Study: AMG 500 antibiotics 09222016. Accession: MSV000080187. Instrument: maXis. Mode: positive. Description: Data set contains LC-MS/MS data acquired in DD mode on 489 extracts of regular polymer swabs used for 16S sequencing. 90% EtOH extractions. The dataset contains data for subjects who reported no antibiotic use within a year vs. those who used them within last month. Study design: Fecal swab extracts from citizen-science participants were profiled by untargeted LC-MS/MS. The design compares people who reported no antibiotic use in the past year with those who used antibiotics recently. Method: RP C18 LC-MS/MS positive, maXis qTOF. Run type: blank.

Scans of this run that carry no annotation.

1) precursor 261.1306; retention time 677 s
{121.966/15,149.086/17,168.928/17,204.948/9,214.927/15,236.882/15,244.205/15,257.134/17,259.118/36,261.127/100}

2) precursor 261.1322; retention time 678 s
{152.933/12,168.925/14,172.952/13,177.955/13,194.959/4,204.945/11,207.873/14,225.073/7,236.966/11,243.207/11,254.847/11,261.132/100}

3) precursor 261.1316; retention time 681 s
{119.015/13,120.077/9,148.085/5,192.942/7,194.972/9,195.962/8,196.961/9,202.969/5,218.959/13,219.064/16,219.971/8,231.895/12,254.954/9,259.118/12,259.242/18,261.133/100}

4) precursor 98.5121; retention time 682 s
{77.999/23,86.007/27,87.004/65,95.010/18,96.010/100}

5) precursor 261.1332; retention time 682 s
{166.996/7,200.199/10,231.073/10,240.956/6,248.153/6,259.127/11,261.132/100}

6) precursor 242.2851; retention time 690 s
{85.102/31,94.073/100,226.897/72}

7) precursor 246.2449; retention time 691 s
{106.087/6,124.089/8,174.077/6,228.241/6,246.243/100}

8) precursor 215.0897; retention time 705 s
{214.219/11,214.259/9,215.087/100,215.178/5,215.262/7}

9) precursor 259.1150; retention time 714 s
{121.098/12,124.087/7,200.100/7,218.851/9,240.263/10,259.115/100}

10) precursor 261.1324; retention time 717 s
{211.051/9,228.900/14,243.155/10,249.920/14,259.113/5,261.133/100}

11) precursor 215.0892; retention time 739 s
{134.057/9,158.935/12,204.638/13,215.088/100}

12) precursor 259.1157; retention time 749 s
{181.870/9,203.115/14,207.876/13,252.946/12,259.114/100}
